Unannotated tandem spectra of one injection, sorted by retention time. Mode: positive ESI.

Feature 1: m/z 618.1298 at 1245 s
74.0081 12
114.1230 8
140.0690 12
158.0820 9
385.6690 13
427.9030 13
469.7860 13
490.0100 100
511.8160 9
534.0740 39

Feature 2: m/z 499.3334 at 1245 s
331.2360 3
387.2621 30
443.3271 100
446.4100 2
482.4120 2

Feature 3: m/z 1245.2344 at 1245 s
119.1350 56
147.1920 63
248.0361 80
275.0341 52
278.1761 100
495.5041 49
569.6690 56
665.5671 52
807.3640 57
1041.4041 69

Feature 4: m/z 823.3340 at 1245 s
86.0030 12
109.1000 26
110.0161 13
170.1120 13
171.1130 9
184.0470 100
490.1570 15
490.9820 10
641.5861 29
765.4811 16

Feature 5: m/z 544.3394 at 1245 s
74.0380 3
86.0601 7
104.1210 86
125.0770 4
184.1720 100
339.3050 10
442.2851 6
485.3051 45
526.3751 11
527.2810 3

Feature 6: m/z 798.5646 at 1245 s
86.0210 5
104.1191 3
184.0851 100
185.0120 3
277.2591 8
615.4551 13
739.3350 3
780.5950 4

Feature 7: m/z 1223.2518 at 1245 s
98.0891 18
140.0490 17
154.0470 34
154.9690 11
169.1420 12
224.2101 56
225.2190 100
226.2220 32
521.0590 11
746.0540 13

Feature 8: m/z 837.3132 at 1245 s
83.1071 19
97.0830 13
109.0900 15
183.8530 11
184.1780 44
263.2740 79
267.2111 100
281.1620 89
310.2570 22
554.9990 11

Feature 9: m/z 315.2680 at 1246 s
71.0400 32
80.9840 26
91.0451 37
121.0411 50
139.0520 100
149.0260 29
171.0580 49
185.1110 32
203.0851 73
297.2450 27

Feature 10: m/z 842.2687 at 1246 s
124.9900 12
184.1250 38
262.2560 32
321.2450 7
385.7061 8
500.4561 8
600.0131 100
600.6040 7
613.9830 8
656.0540 9

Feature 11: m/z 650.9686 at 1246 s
382.7730 32
397.4620 21
398.7780 16
424.9800 19
439.6520 19
466.6870 39
467.0000 20
508.9870 46
523.8500 28
551.0161 100

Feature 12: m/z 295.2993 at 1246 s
56.9971 12
71.0050 3
73.0380 18
91.0130 27
95.0910 4
97.0780 3
109.0370 3
221.0740 4
224.9980 100
227.0240 17

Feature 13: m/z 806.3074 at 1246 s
86.0941 6
97.1171 4
125.0340 4
170.1250 5
184.0741 100
490.0410 11
533.9310 5
625.6310 10
749.7911 4
773.2711 4

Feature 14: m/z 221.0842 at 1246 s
57.0131 8
73.0141 28
75.0350 12
91.0100 22
93.0210 10
121.0770 6
148.9361 100
177.0820 9
205.0600 7
209.0110 13

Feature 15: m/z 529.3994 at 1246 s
86.0620 6
104.1261 77
184.0260 100
258.1080 2
346.4250 3
473.3620 6
511.4420 19

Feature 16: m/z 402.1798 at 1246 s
99.0540 78
149.0660 40
222.1380 60
225.0491 81
226.0540 100
239.1830 51
240.0310 78
295.1050 38
296.1761 85
299.9060 44

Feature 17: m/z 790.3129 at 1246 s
83.0090 21
97.1331 23
184.1230 38
269.2470 21
295.2960 25
490.0930 100
491.1100 73
533.7350 22
534.0590 27
773.3330 65

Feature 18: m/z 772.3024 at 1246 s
83.0330 23
97.1171 23
184.1120 31
269.2990 33
295.2491 27
490.0450 100
491.0320 76
534.0320 28
534.9581 33
756.3560 54

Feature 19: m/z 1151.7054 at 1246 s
179.0521 4
250.2030 9
256.1451 5
262.2340 100
274.0500 12
500.4790 13
518.6130 42
680.4510 6
680.7610 4
842.8400 6

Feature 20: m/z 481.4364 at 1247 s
95.0440 3
109.0421 3
154.0881 6
311.2730 8
368.3560 100
421.3391 21
425.3401 3
427.4260 4
445.4190 10
463.4430 4

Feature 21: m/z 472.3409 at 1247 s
71.0891 14
90.9441 33
139.0121 9
158.9350 100
177.0170 76
231.0991 8
314.3311 5
416.3270 8
432.4120 5
454.2791 7

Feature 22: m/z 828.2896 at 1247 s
86.0280 5
184.0650 100
314.0310 11
584.9561 5
642.2650 10
670.1160 7
671.0520 28
671.4000 9
671.9490 25
672.3091 15

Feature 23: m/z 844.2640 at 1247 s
74.0920 16
82.9930 19
97.0480 21
182.0750 11
184.1240 28
185.0710 10
589.9650 100
604.2030 15
633.9830 13
644.0211 37

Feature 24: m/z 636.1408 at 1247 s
97.0230 7
140.1230 80
184.0281 9
357.7170 7
385.6620 7
401.6620 6
470.0130 8
484.7670 8
512.3651 100
554.1590 17

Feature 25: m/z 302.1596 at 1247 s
54.9571 8
56.9740 12
81.0660 9
85.0930 8
99.0210 100
102.1390 28
123.0390 15
201.9511 8
213.0010 18
255.9900 5

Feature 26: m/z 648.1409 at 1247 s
67.0540 60
109.0900 100
110.1210 93
128.1061 32
170.1430 57
171.1100 66
184.0340 35
188.0281 22
189.0790 23
593.4991 26

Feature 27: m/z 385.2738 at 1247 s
73.0421 14
91.0291 16
149.0040 21
166.9971 16
221.1241 41
224.9801 100
227.0291 15
238.9860 50
295.0930 16
299.0440 26

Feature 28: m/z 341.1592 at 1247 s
54.9440 18
57.0151 29
71.0191 16
73.0670 100
85.1020 16
91.0041 65
99.0611 87
109.1180 16
285.2720 33
324.9200 22

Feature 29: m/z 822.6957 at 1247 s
87.0161 4
125.0191 3
184.0101 100
360.0510 5
360.3921 16
455.2650 4
485.3200 34
639.5330 23
763.4150 6
763.7560 3

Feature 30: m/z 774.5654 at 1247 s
86.0980 5
184.0361 100
185.0280 10
426.8970 3
441.8560 3
483.9020 2
510.6601 4
511.1411 2
542.9501 3
592.5100 5

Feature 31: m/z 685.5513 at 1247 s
95.0411 3
184.0711 38
202.1111 3
225.1191 4
272.2421 4
358.9881 6
430.0421 5
570.6040 100
629.4090 11
667.5681 4

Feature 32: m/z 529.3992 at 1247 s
104.0881 76
105.0680 20
184.0741 100
185.0291 27
258.2080 3
347.3610 3
369.2420 9
474.3410 10
512.4210 26
513.2650 5

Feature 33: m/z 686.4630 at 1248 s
133.0730 100
184.0540 17
279.1250 13
286.3111 5
359.0060 8
361.0280 9
385.3051 7
431.1170 8
535.3460 12
571.5891 30

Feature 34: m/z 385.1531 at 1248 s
57.0150 74
71.0250 58
85.1001 48
95.0490 64
109.1391 40
225.0121 66
226.9801 97
241.0531 53
331.1300 40
369.3061 100

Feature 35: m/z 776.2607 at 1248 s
83.1200 23
87.0650 33
97.0981 27
184.0721 100
219.1880 33
237.1631 61
510.9651 35
521.8420 23
542.8160 24
758.3380 31

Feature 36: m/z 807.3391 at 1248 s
81.0360 14
83.0450 12
97.0610 35
109.0540 66
169.9230 25
184.0240 90
490.0131 69
491.0760 18
534.0560 70
772.3110 100

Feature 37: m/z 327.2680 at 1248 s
56.9971 100
95.0110 19
98.9980 95
109.1340 30
127.1360 48
153.0230 21
174.9881 16
232.9750 39
251.0920 45
309.1841 16

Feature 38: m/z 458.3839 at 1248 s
109.1231 25
153.0740 31
181.0680 35
199.0661 98
203.1280 77
207.0891 81
208.1720 70
304.2231 68
308.3091 100
402.2510 92

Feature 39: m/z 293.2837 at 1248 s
57.0251 24
69.0241 9
81.0120 10
83.0841 10
95.0150 15
97.0451 12
101.0820 50
123.0151 100
148.9751 90
197.0631 20

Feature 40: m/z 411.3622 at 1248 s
57.0201 53
71.0381 53
74.0011 100
81.0161 33
95.1180 68
109.0431 27
121.1250 28
327.1660 35
369.1690 33
393.3080 33

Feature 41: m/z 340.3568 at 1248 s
56.9390 24
69.0370 19
71.0471 17
83.0661 15
97.0260 25
111.0810 14
270.2600 77
283.1681 13
284.2420 100
305.3221 15

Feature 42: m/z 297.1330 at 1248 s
54.9651 24
57.0381 25
73.0090 21
81.0290 19
83.0390 14
91.0381 21
224.9980 32
226.0730 17
227.0571 100
283.0120 16

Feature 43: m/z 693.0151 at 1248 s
383.8710 19
397.9470 15
424.7450 31
466.6970 22
467.8151 15
508.9460 34
523.8171 40
550.8750 100
582.9960 14
632.9901 51

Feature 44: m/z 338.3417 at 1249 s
57.0380 34
69.0561 19
71.0760 22
84.0420 16
97.0940 19
98.1150 16
102.0770 14
270.3311 100
283.2910 23
305.3800 18

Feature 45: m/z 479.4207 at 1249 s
87.9820 13
142.0661 100
149.0220 4
222.0270 4
227.1030 4
239.0840 4
240.9720 6
372.1160 7
419.3660 4
461.4181 7

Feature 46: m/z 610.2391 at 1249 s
72.9240 11
148.9660 12
239.0990 16
284.9680 19
299.0861 63
355.0981 100
415.1020 19
497.3290 16
498.2360 20
554.3630 20

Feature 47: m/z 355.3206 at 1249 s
56.9691 34
67.0301 16
71.0040 17
73.0080 70
83.0210 9
91.0400 75
95.0780 13
249.1730 17
267.2480 11
285.0251 100

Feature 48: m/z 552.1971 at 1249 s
221.0180 21
223.0520 20
225.1160 15
239.0611 29
241.0840 16
355.0800 27
371.1461 17
383.7480 18
440.2730 17
496.3540 100

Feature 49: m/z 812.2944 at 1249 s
184.0870 46
316.2430 6
543.0051 5
556.7391 6
557.3100 6
613.0640 6
630.1920 6
642.0970 100
642.6280 7
643.7540 8

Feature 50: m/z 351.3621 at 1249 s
56.9931 18
71.0531 16
81.0100 15
83.0970 18
84.9950 29
95.0411 100
97.0510 22
101.0550 20
109.1110 17
123.0940 20

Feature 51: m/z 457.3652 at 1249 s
127.1240 100
153.1031 17
180.9530 20
199.1381 24
203.0030 50
207.0410 44
208.1500 20
304.2790 30
308.3020 52
402.1930 39

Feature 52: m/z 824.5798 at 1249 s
86.0870 7
109.0701 3
146.9560 6
184.0081 100
184.9870 3
641.1370 5
641.5480 67
765.5400 32
806.6780 6
824.5710 20

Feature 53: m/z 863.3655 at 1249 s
73.9740 100
104.0880 17
183.8691 33
294.2800 19
329.1270 43
691.4861 26
713.1830 18
747.0981 19
772.3090 62
820.3060 24

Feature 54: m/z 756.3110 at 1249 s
81.0141 5
119.1350 8
178.8820 5
183.9810 75
314.3160 100
314.8900 5
502.8700 5
571.6110 36
696.0800 10
738.4540 12

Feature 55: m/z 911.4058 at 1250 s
88.0221 16
142.0621 100
298.9350 6
355.1741 6
368.2830 33
424.9701 7
465.3121 6
483.3670 5
652.8600 5
768.8520 6

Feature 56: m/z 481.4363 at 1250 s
89.1131 16
133.0500 19
142.1320 10
150.9950 13
184.0011 19
283.1371 12
341.1380 11
368.2680 21
369.2870 100
422.2950 24

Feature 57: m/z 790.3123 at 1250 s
95.0200 34
97.1130 13
156.1320 18
184.0200 55
360.2940 61
455.3550 95
476.0200 69
520.0070 13
630.3370 14
774.3911 100

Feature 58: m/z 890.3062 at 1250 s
83.0970 22
97.0551 46
123.1111 20
184.0250 17
310.1600 18
311.2701 41
312.3620 20
589.9321 100
634.3680 16
787.9370 15

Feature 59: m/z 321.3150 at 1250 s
54.9640 46
68.9810 74
81.0530 85
82.9920 100
95.1071 88
97.1211 82
111.0200 45
111.9870 45
123.0850 38
135.0551 50

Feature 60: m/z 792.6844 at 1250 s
104.1370 3
184.0130 37
184.9340 4
291.1741 4
360.2940 79
455.3770 100
490.0561 4
609.3101 4
733.4840 3
774.3460 6

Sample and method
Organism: Homo sapiens
Acquired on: Orbitrap Eclipse
Sample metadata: method: MS/MS in quadrupole linear ion trap; material: plasma (NIST SRM 1950 reference material)
Dataset: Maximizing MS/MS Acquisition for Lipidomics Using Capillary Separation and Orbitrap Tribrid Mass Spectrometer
